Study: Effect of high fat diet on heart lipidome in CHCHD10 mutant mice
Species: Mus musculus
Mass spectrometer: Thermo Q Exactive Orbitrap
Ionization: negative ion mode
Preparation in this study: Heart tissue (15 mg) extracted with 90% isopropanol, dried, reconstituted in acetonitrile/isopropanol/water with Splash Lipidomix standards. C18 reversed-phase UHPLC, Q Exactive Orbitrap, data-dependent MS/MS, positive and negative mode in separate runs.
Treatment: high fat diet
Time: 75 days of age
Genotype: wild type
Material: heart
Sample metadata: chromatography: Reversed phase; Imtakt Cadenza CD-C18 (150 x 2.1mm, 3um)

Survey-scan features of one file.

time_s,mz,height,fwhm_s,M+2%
1238,1058.6991,1.5e5,8,-
1238,1007.7002,1.3e5,9,-
1238,788.6182,1.2e5,10,-
1239,590.5508,3.0e5,12,-
1239,822.6033,2.7e5,13,-
1239,996.6163,1.2e5,9,-
1239,980.6815,7.3e4,7,-
1239,735.4756,7.3e4,8,-
1239,918.5902,5.5e4,13,-
1240,928.6277,5.7e5,10,17
1240,877.6298,3.8e5,12,16
1240,770.5331,2.0e5,10,-
1240,695.5475,1.1e5,12,-
1240,1371.1364,9.0e4,7,52
1240,945.6168,8.3e4,9,-
1240,1061.6412,6.6e4,8,-
1240,680.5873,5.9e4,7,-
1241,847.5679,6.6e5,9,-
1241,796.5483,5.0e5,12,-
1241,1383.8740,4.4e5,9,40
1241,688.5893,4.0e5,10,14
1241,993.6512,3.5e5,10,-
1241,942.6523,3.4e5,10,24
1241,872.6839,3.2e5,9,-
1241,705.5800,2.7e5,9,-
1241,1541.2392,2.0e5,9,-
1241,841.5728,2.0e5,10,-
1241,850.6084,1.7e5,13,-
1241,873.5827,1.6e5,16,-
1241,1201.7673,1.4e5,17,-
1241,813.5394,1.3e5,14,-
1241,987.6355,1.2e5,9,-
1241,678.5615,1.1e5,9,-
1241,845.6462,1.1e5,9,-
1241,692.3406,1.0e5,7,-
1241,1558.1553,9.2e4,7,-
1241,1010.6415,9.1e4,9,-
1241,944.7068,8.9e4,8,-
1241,787.5231,8.5e4,8,-
1241,877.6749,7.4e4,8,-
1241,1508.1450,7.3e4,8,83
1241,876.5533,6.8e4,8,-
1241,1595.2208,6.5e4,8,-
1242,847.6460,7.4e5,9,-
1242,1591.2536,3.0e5,9,66
1242,851.6142,2.2e5,10,22
1242,774.5816,1.9e5,9,-
1242,857.7452,1.2e5,8,-
1242,909.6450,1.2e5,9,-
1242,936.6709,1.1e5,13,-
1242,889.6691,1.0e5,9,-
1242,800.6191,9.9e4,12,-
1242,998.7542,9.3e4,10,-
1242,214.4218,8.1e4,9,-
1242,970.5989,5.5e4,5,-
1244,902.6104,1.9e5,9,-
1244,1002.5988,8.0e4,9,-
1245,797.6489,6.3e5,10,16
1245,941.6367,1.7e5,10,-
1245,819.6622,1.5e5,9,-
1245,864.6536,8.6e4,13,-
1245,988.6392,8.0e4,8,-
1246,863.6879,3.7e5,9,-
1246,910.6555,2.2e5,12,-
1246,750.5814,1.2e5,13,-
1246,790.5977,7.2e4,9,-
1246,1145.7416,6.7e4,16,-
1246,713.5700,6.4e4,7,-
1247,846.6682,5.8e5,9,-
1247,1565.2364,3.0e5,8,-
1247,870.6225,1.8e5,10,38
1247,1515.2228,1.6e5,10,56
1247,814.6411,1.6e5,9,-
1248,650.9503,7.8e4,35,-
1248,987.7105,7.5e4,7,-
1249,883.6930,9.2e4,11,-
1249,945.6428,8.1e4,13,-
1249,784.5864,6.7e4,28,-
1249,979.5942,6.0e4,12,-
1249,1001.2196,5.9e4,9,-
1249,865.6942,5.9e4,9,-
1249,1018.5950,5.8e4,14,-
1250,915.6239,3.5e5,14,-
1250,968.6396,3.0e5,14,-
1250,883.6294,2.3e5,13,-
1250,961.6197,2.2e5,12,18
1250,1567.2488,2.0e5,13,-
1250,912.6712,1.9e5,13,-
1250,207.9177,1.7e5,11,-
1250,972.7411,1.6e5,13,-
1250,976.5853,1.6e5,13,-
1250,888.6601,1.0e5,15,-
1250,832.2851,8.6e4,9,-
1250,1479.9566,7.7e4,22,-
1250,208.1685,7.4e4,11,-
1250,831.0181,6.0e4,9,-
1250,1044.7068,5.8e4,8,-
1250,990.6352,5.6e4,9,-
1252,916.6379,6.2e5,15,17
1252,889.6187,2.9e5,14,35
1252,704.5616,2.3e5,8,-
1252,894.6226,1.3e5,13,-
1252,906.6104,8.8e4,16,-
1252,1036.6248,7.3e4,14,-
1252,1518.2385,7.2e4,8,-
1252,957.6049,7.1e4,15,-
1252,1029.6045,5.7e4,14,-
1252,988.7136,5.5e4,9,-
1252,1111.8475,5.5e4,8,-
1253,782.5999,3.8e5,13,-
1253,983.6098,9.9e4,14,-
1253,816.5929,9.4e4,8,-
1254,967.6357,6.1e5,15,-
1254,807.6116,4.7e5,11,8
1254,798.5642,1.1e5,11,-
1255,1216.7871,7.3e5,22,-
1255,984.6258,1.9e5,15,20
1255,1542.2410,1.7e5,9,24
1255,792.5930,1.5e5,11,-
1255,933.6304,1.4e5,14,-
1255,849.5886,1.0e5,12,-
1255,932.6151,5.9e4,11,-
1255,788.5495,5.5e4,38,-
1256,629.5487,5.9e5,8,11
1256,886.6553,5.7e5,26,-
1256,1163.7520,5.5e5,20,26
1256,822.5664,4.9e5,11,-
1256,1035.6243,1.3e5,14,-
1256,1137.7373,1.2e5,9,-
1256,817.5711,9.3e4,9,-
1256,812.5405,8.4e4,13,-
1256,603.5342,7.1e4,7,-
1256,1052.6136,7.0e4,9,-
1258,839.5555,2.0e5,9,-
1258,1241.7990,1.6e5,14,-
1258,1480.9589,7.1e4,21,-
1259,890.5502,9.2e4,8,-
1260,1211.7503,2.8e5,20,-
1260,769.6245,1.5e5,9,-
1261,1463.9613,1.5e5,23,-
1261,750.5827,1.4e5,11,-
1262,798.6036,5.8e5,9,13
1262,848.6184,1.6e5,8,-
1262,725.6065,1.2e5,9,-
1262,907.6954,9.2e4,13,-
1263,840.5764,4.4e5,9,18
1263,872.5806,2.8e5,9,-
1263,857.5671,2.3e5,9,14
1263,692.5458,2.0e5,9,-
1263,908.5632,1.2e5,11,-
1263,1238.7677,1.2e5,22,-
1263,708.6166,9.8e4,9,-
1263,940.5681,8.9e4,9,-
1263,835.5852,8.8e4,11,-
1263,578.5506,7.5e4,9,-
1263,830.5457,6.6e4,8,-
1263,1024.7394,6.1e4,12,-
1263,925.5546,5.7e4,9,-
1263,724.5756,5.5e4,14,-
1265,673.5748,3.8e5,15,14
1265,889.5703,1.8e5,9,-
1265,824.5792,1.4e5,11,-
1265,676.5898,1.4e5,18,-
1265,814.5598,1.3e5,11,-
1265,646.5557,1.2e5,14,41
1265,693.5801,1.2e5,24,-
1265,867.5919,8.3e4,12,-
1265,866.5909,7.6e4,17,-
1266,656.5849,3.4e5,14,13
1266,743.6091,2.1e5,8,-
1266,1031.7339,8.6e4,14,-
1266,1036.7534,7.3e4,9,-
1267,927.6796,2.1e5,11,13
1267,995.6649,6.8e4,8,-
1267,776.6224,5.9e4,12,-
1267,890.5876,5.7e4,6,-
1268,860.6949,7.5e5,11,6
1268,677.5462,7.1e5,9,-
1268,822.6035,4.7e5,9,-
1268,1004.7279,2.3e5,9,21
1268,723.5367,2.2e5,9,20
1268,876.6827,1.8e5,11,-
1268,1180.7957,1.6e5,10,32
1268,1221.7726,7.8e4,12,40
1269,854.6744,4.6e5,10,17
1269,640.5453,4.0e5,10,-
1269,871.6634,1.8e5,8,-
1269,742.5774,1.1e5,12,-
1269,865.5719,1.0e5,25,-
1269,718.5624,9.3e4,10,-
1269,944.6703,6.6e4,12,-
1271,844.6477,1.2e5,11,-
1271,922.6598,6.1e4,8,-
1271,939.6818,5.6e4,16,-
1272,871.6954,2.6e5,17,18
1272,824.6174,1.1e5,13,-
1272,792.5934,8.8e4,11,-
1273,850.6653,1.9e5,11,-
1273,901.6636,1.7e5,12,-
1273,1044.7651,5.8e4,11,-
